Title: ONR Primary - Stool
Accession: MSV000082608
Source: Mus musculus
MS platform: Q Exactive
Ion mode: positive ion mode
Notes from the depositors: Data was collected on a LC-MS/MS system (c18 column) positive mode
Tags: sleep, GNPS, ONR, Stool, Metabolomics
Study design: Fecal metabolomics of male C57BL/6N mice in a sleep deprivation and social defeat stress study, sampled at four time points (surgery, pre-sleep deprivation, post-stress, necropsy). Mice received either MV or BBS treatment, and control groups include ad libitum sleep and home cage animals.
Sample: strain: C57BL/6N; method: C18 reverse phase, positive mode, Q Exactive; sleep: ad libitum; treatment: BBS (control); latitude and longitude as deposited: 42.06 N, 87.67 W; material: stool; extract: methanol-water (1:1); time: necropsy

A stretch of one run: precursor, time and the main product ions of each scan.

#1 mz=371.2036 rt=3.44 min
70.0655 ... 39 / 81.0702 ... 40 / 84.0809 ... 64 / 95.0856 ... 36 / 107.0750 ... 36 / 107.0860 ... 39 / 119.0863 ... 39 / 131.0858 ... 47 / 211.1490 ... 72 / 270.1976 ... 45 / 353.2464 ... 45 / 354.1710 ... 41 / 371.2035 ... 1000

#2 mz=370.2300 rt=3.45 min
57.0212 ... 23 / 115.8830 ... 27 / 185.1305 ... 33 / 273.9637 ... 28 / 370.2270 ... 1000

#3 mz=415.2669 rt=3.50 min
70.0653 ... 58 / 81.0699 ... 64 / 183.9667 ... 71 / 200.0918 ... 72 / 252.1018 ... 68 / 415.2653 ... 1000

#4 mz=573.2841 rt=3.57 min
84.0808 ... 167 / 132.0838 ... 1000 / 288.1371 ... 199 / 387.2076 ... 156

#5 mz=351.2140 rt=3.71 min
55.9767 ... 33 / 84.0806 ... 51 / 93.0693 ... 48 / 93.9287 ... 43 / 130.0652 ... 57 / 184.8288 ... 46 / 295.7920 ... 51 / 319.0562 ... 54 / 333.2050 ... 61 / 351.2130 ... 1000

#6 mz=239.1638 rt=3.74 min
67.0545 ... 96 / 71.0860 ... 73 / 74.9084 ... 65 / 79.0543 ... 102 / 93.0697 ... 71 / 95.0854 ... 99 / 97.0647 ... 256 / 99.0802 ... 99 / 109.1010 ... 83 / 112.0935 ... 65 / 112.8434 ... 66 / 113.0596 ... 353 / 119.0853 ... 131 / 125.0595 ... 73 / 127.1111 ... 241 / 137.0957 ... 73 / 161.1325 ... 161 / 177.1269 ... 70 / 193.1586 ... 1000 / 203.1439 ... 80 / 221.1534 ... 890 / 239.1609 ... 658

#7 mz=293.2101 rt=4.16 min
55.0546 ... 83 / 67.0543 ... 158 / 69.0702 ... 80 / 79.0545 ... 79 / 81.0701 ... 293 / 93.0699 ... 166 / 95.0490 ... 348 / 95.0852 ... 196 / 99.0803 ... 83 / 107.0854 ... 73 / 119.0855 ... 167 / 133.1008 ... 81 / 137.0595 ... 96 / 149.0958 ... 175 / 151.1116 ... 496 / 161.0961 ... 74 / 163.1123 ... 96 / 165.1269 ... 79 / 177.1277 ... 78 / 223.1324 ... 200 / 275.1989 ... 357 / 293.2084 ... 1000

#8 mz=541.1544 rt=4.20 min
407.1656 ... 53 / 423.1603 ... 61 / 425.1776 ... 356 / 443.1869 ... 1000 / 444.1905 ... 103

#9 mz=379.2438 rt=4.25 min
81.0699 ... 73 / 93.0697 ... 59 / 102.1023 ... 40 / 127.9127 ... 48 / 133.1003 ... 56 / 156.8021 ... 42 / 191.1053 ... 55 / 333.0704 ... 54 / 335.1280 ... 49 / 361.2365 ... 86 / 379.2476 ... 1000

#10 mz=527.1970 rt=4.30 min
393.2093 ... 511 / 394.2117 ... 64 / 410.1853 ... 77 / 411.2205 ... 1000 / 412.2237 ... 91 / 429.2312 ... 641 / 430.2344 ... 63 / 447.2415 ... 486 / 448.2439 ... 59 / 465.2533 ... 56 / 491.1777 ... 72 / 509.1895 ... 169 / 527.1978 ... 625

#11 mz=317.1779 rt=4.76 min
56.9652 ... 184 / 57.0271 ... 26 / 65.9001 ... 20 / 70.9861 ... 20 / 79.9638 ... 20 / 96.9229 ... 24 / 110.9753 ... 35 / 128.9852 ... 31 / 200.0287 ... 26 / 263.0943 ... 32 / 277.1109 ... 29 / 317.1779 ... 1000

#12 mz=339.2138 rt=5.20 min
64.8899 ... 65 / 67.9038 ... 64 / 135.1173 ... 109 / 235.8643 ... 74 / 256.1386 ... 101 / 321.2561 ... 379 / 339.2156 ... 1000

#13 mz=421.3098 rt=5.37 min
81.0699 ... 239 / 95.0854 ... 430 / 107.0854 ... 250 / 119.0854 ... 312 / 121.1009 ... 269 / 133.1009 ... 209 / 145.1012 ... 464 / 147.1167 ... 224 / 159.1168 ... 369 / 161.1323 ... 213 / 163.1479 ... 316 / 171.1166 ... 285 / 173.1321 ... 473 / 175.1483 ... 448 / 185.1323 ... 406 / 187.1478 ... 673 / 199.1481 ... 285 / 201.1636 ... 408 / 213.1632 ... 126 / 227.1792 ... 125 / 233.1533 ... 278 / 421.3066 ... 1000

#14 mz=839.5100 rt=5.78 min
409.1807 ... 173 / 411.1973 ... 1000 / 411.2491 ... 42 / 412.1995 ... 146 / 427.1944 ... 99 / 429.2082 ... 797 / 430.2102 ... 93 / 447.2175 ... 102

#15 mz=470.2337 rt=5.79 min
80.9477 ... 123 / 91.9128 ... 85 / 192.9130 ... 90 / 220.1413 ... 81 / 375.7224 ... 78 / 411.1968 ... 707 / 412.1974 ... 112 / 429.2063 ... 1000 / 447.2385 ... 406

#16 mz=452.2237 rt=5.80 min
61.0400 ... 91 / 80.9419 ... 45 / 189.1658 ... 51 / 231.8022 ... 57 / 246.9975 ... 46 / 251.2006 ... 52 / 256.8812 ... 59 / 267.0038 ... 56 / 291.9527 ... 54 / 312.6724 ... 50 / 335.1443 ... 108 / 355.2668 ... 53 / 385.8051 ... 53 / 411.1978 ... 616 / 429.2084 ... 1000 / 430.2117 ... 115

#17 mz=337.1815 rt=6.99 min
63.9696 ... 29 / 72.9375 ... 68 / 90.9476 ... 52 / 91.9138 ... 40 / 94.0400 ... 33 / 131.1247 ... 44 / 304.0579 ... 51 / 331.1353 ... 48 / 333.1523 ... 139 / 335.1665 ... 721 / 337.1817 ... 1000

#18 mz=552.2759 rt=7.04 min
278.6914 ... 66 / 384.1919 ... 71 / 397.8622 ... 71 / 407.2076 ... 81 / 477.2119 ... 447 / 491.2197 ... 79 / 493.2414 ... 542 / 494.2445 ... 78 / 495.2190 ... 87 / 511.2483 ... 1000 / 512.2557 ... 74

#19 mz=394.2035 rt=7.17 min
72.9372 ... 56 / 109.8462 ... 61 / 112.9995 ... 81 / 131.1154 ... 70 / 172.8999 ... 63 / 351.1615 ... 292 / 353.1764 ... 421 / 354.1800 ... 78 / 369.1740 ... 110 / 371.1871 ... 1000

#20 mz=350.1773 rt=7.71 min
72.9372 ... 50 / 305.1197 ... 58 / 307.1344 ... 645 / 308.1386 ... 53 / 309.1505 ... 1000 / 325.1475 ... 53 / 327.1611 ... 905 / 328.1644 ... 44

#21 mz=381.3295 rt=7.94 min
54.9647 ... 23 / 67.9933 ... 26 / 91.9116 ... 31 / 129.0476 ... 223 / 145.0430 ... 222 / 357.2028 ... 39 / 363.3210 ... 52 / 381.3288 ... 1000

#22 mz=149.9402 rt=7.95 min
90.9030 ... 665 / 107.0854 ... 374 / 121.0281 ... 611 / 149.9404 ... 1000

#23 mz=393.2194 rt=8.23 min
72.9371 ... 43 / 75.0855 ... 45 / 279.2981 ... 48 / 307.1348 ... 251 / 309.1513 ... 358 / 311.1660 ... 254 / 327.1618 ... 103 / 329.1767 ... 1000 / 347.1867 ... 357

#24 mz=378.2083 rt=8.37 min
333.1489 ... 117 / 335.1663 ... 486 / 337.1817 ... 1000 / 338.1861 ... 91 / 353.1756 ... 95 / 355.1926 ... 693 / 356.1952 ... 51

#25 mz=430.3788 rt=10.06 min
66.8845 ... 47 / 126.0681 ... 48 / 164.0832 ... 266 / 165.0909 ... 1000 / 166.0943 ... 72 / 298.8698 ... 72 / 430.3818 ... 418

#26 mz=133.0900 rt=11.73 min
62.9294 ... 187 / 64.9275 ... 1000 / 89.0019 ... 41 / 89.0598 ... 96 / 105.9538 ... 81 / 121.9660 ... 77 / 122.9696 ... 43 / 123.9642 ... 762

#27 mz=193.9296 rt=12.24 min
58.0656 ... 345 / 84.9598 ... 55 / 107.0488 ... 44 / 111.9682 ... 129 / 129.9786 ... 60 / 135.0438 ... 1000 / 141.9703 ... 42 / 170.9131 ... 236 / 170.9728 ... 49 / 188.9243 ... 689 / 193.9298 ... 420
